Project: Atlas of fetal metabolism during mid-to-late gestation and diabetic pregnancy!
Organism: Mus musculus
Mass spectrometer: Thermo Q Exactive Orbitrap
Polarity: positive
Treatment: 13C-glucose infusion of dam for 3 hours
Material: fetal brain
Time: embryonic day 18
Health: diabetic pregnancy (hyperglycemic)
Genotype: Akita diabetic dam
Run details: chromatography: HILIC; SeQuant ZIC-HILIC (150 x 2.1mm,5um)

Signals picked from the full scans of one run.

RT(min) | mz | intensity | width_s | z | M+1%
13.27 | 198.9430 | 7.2e3 | 49 | - | -
13.27 | 342.2013 | 5.2e3 | 75 | - | -
13.27 | 118.0908 | 4.4e3 | 188 | - | -
13.33 | 257.1493 | 1.4e4 | 39 | - | -
13.33 | 103.0870 | 4.6e3 | 156 | - | -
13.39 | 223.9540 | 1.5e4 | 208 | - | -
13.39 | 180.0616 | 1.5e4 | 176 | - | -
13.39 | 152.0704 | 5.6e3 | 177 | - | -
13.39 | 226.1073 | 4.7e3 | 46 | - | -
13.45 | 203.0525 | 1.3e4 | 177 | - | -
13.45 | 277.0944 | 7.2e3 | 185 | - | -
13.45 | 181.0309 | 4.8e3 | 68 | - | -
13.51 | 261.1205 | 2.8e4 | 232 | - | -
13.51 | 143.0483 | 9.4e3 | 229 | - | -
13.51 | 335.1570 | 5.6e3 | 36 | - | -
13.51 | 210.0610 | 4.1e3 | 39 | - | -
13.57 | 212.0128 | 5.5e4 | 114 | - | -
13.57 | 223.9861 | 9.4e3 | 194 | - | -
13.57 | 709.7905 | 7.9e3 | 63 | - | -
13.63 | 141.0508 | 5.7e4 | 242 | - | -
13.63 | 197.0085 | 2.0e4 | 180 | - | -
13.63 | 225.0200 | 7.2e3 | 173 | - | -
13.63 | 221.0884 | 4.8e3 | 25 | - | -
13.63 | 112.0760 | 3.9e3 | 54 | - | -
13.63 | 236.1123 | 3.8e3 | 46 | - | -
13.75 | 274.1756 | 4.2e3 | 36 | - | -
13.81 | 274.9588 | 6.6e4 | 29 | - | -
13.81 | 279.9142 | 3.3e4 | 29 | - | -
13.81 | 306.8514 | 8.4e3 | 25 | - | -
13.81 | 360.9055 | 8.3e3 | 29 | - | -
13.81 | 320.9279 | 8.3e3 | 25 | - | -
13.81 | 366.9099 | 7.9e3 | 25 | - | -
13.81 | 344.9281 | 6.7e3 | 22 | - | -
13.81 | 469.0197 | 6.5e3 | 18 | - | -
13.81 | 303.9022 | 5.1e3 | 36 | - | -
13.87 | 262.8877 | 6.1e4 | 29 | - | -
13.87 | 284.8696 | 2.7e4 | 29 | - | -
13.87 | 325.8957 | 7.7e3 | 25 | - | -
13.87 | 325.8836 | 5.5e3 | 14 | - | -
13.87 | 278.8614 | 4.8e3 | 14 | - | -
13.92 | 462.1454 | 4.0e3 | 36 | - | -
13.92 | 185.1536 | 3.8e3 | 50 | - | -
13.92 | 156.1382 | 3.7e3 | 25 | - | -
13.98 | 212.1780 | 5.3e4 | 50 | - | -
13.98 | 212.0640 | 3.4e4 | 25 | - | -
13.98 | 201.1123 | 6.9e3 | 232 | - | -
13.98 | 200.2008 | 4.8e3 | 43 | - | -
13.98 | 166.0497 | 4.0e3 | 43 | - | -
14.04 | 212.1276 | 4.9e4 | 67 | - | -
14.04 | 342.1694 | 4.0e3 | 36 | - | -
14.10 | 337.8983 | 1.1e5 | 25 | - | -
14.10 | 354.9248 | 8.9e4 | 25 | - | -
14.10 | 359.8802 | 2.9e4 | 25 | - | -
14.10 | 342.8538 | 2.7e4 | 25 | - | -
14.10 | 364.8356 | 2.2e4 | 28 | - | -
14.10 | 400.8953 | 1.7e4 | 25 | - | -
14.10 | 405.8496 | 7.9e3 | 25 | - | -
14.10 | 386.8171 | 7.1e3 | 21 | - | -
14.10 | 416.8721 | 5.9e3 | 18 | - | -
14.10 | 468.8575 | 5.4e3 | 18 | - | -
14.10 | 274.9310 | 5.4e3 | 78 | - | -
14.10 | 216.1230 | 4.5e3 | 39 | - | -
14.10 | 143.0701 | 3.8e3 | 92 | - | -
14.22 | 213.0157 | 4.2e3 | 71 | - | -
14.28 | 212.0746 | 1.2e4 | 75 | - | -
14.28 | 313.9541 | 3.8e3 | 18 | - | -
14.28 | 421.3212 | 3.8e3 | 32 | - | -
14.28 | 331.0015 | 3.6e3 | 28 | - | -
14.34 | 621.3179 | 6.8e3 | 32 | - | -
14.34 | 290.9049 | 5.1e3 | 25 | - | -
14.34 | 260.9117 | 3.5e3 | 22 | - | -
14.40 | 203.2230 | 4.4e3 | 18 | - | -
14.46 | 230.1744 | 3.9e3 | 75 | - | -
14.52 | 437.9242 | 8.6e3 | 156 | - | -
14.52 | 171.0879 | 5.2e3 | 85 | - | -
14.58 | 212.0599 | 4.7e4 | 61 | - | -
14.58 | 212.1314 | 3.7e4 | 36 | - | -
14.58 | 212.1232 | 1.4e4 | 28 | - | -
14.58 | 212.0545 | 1.4e4 | 21 | - | -
14.58 | 267.9761 | 6.6e3 | 191 | - | -
14.58 | 190.1437 | 4.5e3 | 156 | - | -
14.58 | 198.9432 | 3.6e3 | 36 | - | -
14.64 | 434.8910 | 1.7e4 | 29 | - | -
14.64 | 195.0050 | 4.9e3 | 86 | - | -
14.64 | 380.1908 | 4.0e3 | 39 | - | -
14.70 | 212.1368 | 1.4e4 | 89 | - | -
14.70 | 497.8868 | 7.9e3 | 25 | - | -
14.70 | 417.8644 | 7.3e3 | 21 | - | -
14.70 | 142.0517 | 7.0e3 | 215 | - | -
14.70 | 100.0247 | 6.2e3 | 184 | - | -
14.70 | 432.8864 | 5.7e3 | 110 | - | -
14.70 | 545.9978 | 4.6e3 | 78 | - | -
14.70 | 439.8469 | 4.5e3 | 14 | - | -
14.70 | 221.0882 | 4.3e3 | 43 | - | -
14.70 | 274.1755 | 4.2e3 | 43 | - | -
14.70 | 185.0768 | 3.9e3 | 36 | - | -
14.70 | 447.3458 | 3.8e3 | 29 | - | -
14.76 | 157.0284 | 1.2e4 | 382 | - | -
14.76 | 370.9813 | 1.1e4 | 183 | - | -
14.76 | 373.9442 | 9.4e3 | 187 | - | -
14.76 | 621.4437 | 9.1e3 | 39 | - | -
14.76 | 137.9802 | 7.3e3 | 186 | - | -
14.76 | 240.0477 | 6.3e3 | 160 | - | -
14.76 | 161.0920 | 5.0e3 | 149 | - | -
14.81 | 277.9570 | 8.9e3 | 180 | - | -
14.81 | 171.1721 | 6.0e3 | 117 | - | -
14.81 | 294.0246 | 5.3e3 | 131 | - | -
14.81 | 223.9797 | 4.7e3 | 86 | - | -
14.81 | 143.0107 | 4.7e3 | 53 | - | -
14.87 | 403.9369 | 8.0e3 | 184 | - | -
14.87 | 311.9441 | 6.0e3 | 103 | - | -
14.87 | 275.9776 | 5.5e3 | 128 | - | -
14.87 | 136.0756 | 4.8e3 | 100 | - | -
14.87 | 181.0308 | 3.8e3 | 50 | - | -
14.93 | 171.9928 | 5.6e3 | 121 | - | -
14.93 | 352.9707 | 5.6e3 | 82 | - | -
14.93 | 226.1796 | 4.6e3 | 110 | - | -
14.93 | 213.1231 | 4.0e3 | 36 | - | -
14.93 | 462.1453 | 3.9e3 | 29 | - | -
14.99 | 239.9638 | 1.3e4 | 208 | - | -
14.99 | 280.9832 | 8.0e3 | 183 | - | -
14.99 | 156.9904 | 7.0e3 | 170 | - | -
14.99 | 709.7898 | 6.1e3 | 85 | - | -
14.99 | 212.9854 | 4.5e3 | 96 | - | -
15.05 | 198.0008 | 2.8e4 | 171 | - | -
15.05 | 375.9366 | 1.5e4 | 191 | - | -
15.05 | 290.0341 | 1.2e4 | 201 | - | -
15.05 | 195.9740 | 9.8e3 | 201 | - | -
15.05 | 257.9669 | 5.7e3 | 114 | - | -
15.05 | 281.9700 | 4.9e3 | 57 | - | -
15.05 | 216.1594 | 4.4e3 | 177 | - | -
15.05 | 113.0712 | 4.3e3 | 21 | - | -
15.11 | 212.0515 | 1.2e4 | 85 | - | -
15.11 | 175.1077 | 4.1e3 | 29 | - | -
15.11 | 83.0609 | 3.7e3 | 36 | - | -
15.11 | 116.1072 | 3.7e3 | 53 | - | -
15.17 | 257.1526 | 3.5e4 | 156 | - | -
15.17 | 284.1962 | 1.7e4 | 177 | - | -
15.17 | 378.8998 | 1.4e4 | 149 | - | -
15.17 | 274.9434 | 1.2e4 | 146 | - | -
15.17 | 284.9875 | 7.3e3 | 170 | - | -
15.17 | 453.9022 | 7.1e3 | 135 | - | -
15.17 | 452.8800 | 7.0e3 | 167 | - | -
15.17 | 245.0195 | 6.2e3 | 135 | - | -
15.17 | 167.1470 | 3.2e3 | 36 | - | -
15.23 | 136.0214 | 3.3e4 | 43 | - | -
15.23 | 250.9937 | 2.6e4 | 153 | - | -
15.23 | 346.9811 | 2.1e4 | 173 | - | -
15.23 | 256.9831 | 7.2e3 | 135 | - | -
15.23 | 260.9971 | 6.0e3 | 164 | - | -
15.23 | 375.9245 | 4.3e3 | 64 | - | -
15.23 | 232.1174 | 4.0e3 | 35 | - | -
15.29 | 351.9366 | 2.5e4 | 142 | - | -
15.29 | 274.9933 | 2.1e4 | 160 | - | -
15.29 | 269.0039 | 9.5e3 | 85 | - | -
15.29 | 304.9362 | 7.7e3 | 208 | - | -
15.29 | 216.0478 | 6.4e3 | 170 | - | -
15.29 | 621.3181 | 6.2e3 | 32 | - | -
15.29 | 337.9399 | 5.9e3 | 131 | - | -
15.29 | 203.9933 | 5.8e3 | 131 | - | -
15.29 | 221.0230 | 5.7e3 | 194 | - | -
15.29 | 199.9796 | 5.4e3 | 89 | - | -
15.29 | 370.2328 | 4.9e3 | 61 | - | -
15.29 | 237.0008 | 4.8e3 | 78 | - | -
15.29 | 221.0880 | 3.7e3 | 21 | - | -
15.35 | 193.0946 | 4.5e4 | 202 | 1 | 9
15.35 | 251.9777 | 1.7e4 | 174 | - | -
15.35 | 96.9577 | 1.4e4 | 225 | - | -
15.35 | 247.9825 | 1.2e4 | 121 | - | -
15.35 | 212.1195 | 7.9e3 | 42 | - | -
15.35 | 325.9599 | 6.1e3 | 139 | - | -
15.35 | 419.9141 | 5.2e3 | 110 | - | -
15.35 | 155.9900 | 4.4e3 | 43 | - | -
15.35 | 454.8687 | 4.2e3 | 28 | - | -
15.41 | 174.0008 | 1.4e4 | 138 | - | -
15.41 | 212.1151 | 1.2e4 | 46 | - | -
15.41 | 235.9774 | 3.5e3 | 35 | - | -
15.47 | 197.0167 | 6.1e4 | 149 | - | -
15.47 | 122.0064 | 5.3e4 | 229 | - | -
15.47 | 173.0168 | 1.4e4 | 142 | - | -
15.47 | 233.9673 | 1.1e4 | 167 | - | -
15.47 | 162.0704 | 1.0e4 | 187 | - | -
15.47 | 340.0282 | 5.8e3 | 188 | - | -
15.47 | 156.0026 | 4.1e3 | 53 | - | -
15.53 | 212.1760 | 6.2e4 | 32 | - | -
15.53 | 177.9934 | 1.0e4 | 212 | - | -
15.53 | 118.1204 | 8.5e3 | 366 | - | -
15.53 | 102.0133 | 5.5e3 | 92 | - | -
15.59 | 212.0101 | 3.4e4 | 32 | - | -
15.59 | 374.9025 | 1.9e4 | 124 | - | -
15.59 | 300.9223 | 8.4e3 | 124 | - | -
15.59 | 136.9462 | 7.1e3 | 205 | - | -
15.59 | 259.9623 | 5.8e3 | 171 | - | -
15.59 | 299.9556 | 4.2e3 | 46 | - | -
15.65 | 137.9837 | 4.6e4 | 229 | - | -
15.65 | 215.9732 | 9.0e3 | 121 | - | -
15.70 | 273.9595 | 3.8e4 | 149 | - | -
15.70 | 219.9825 | 2.9e4 | 131 | - | -
15.70 | 418.8922 | 1.7e4 | 124 | 1 | 23
15.70 | 212.1367 | 1.1e4 | 95 | - | -
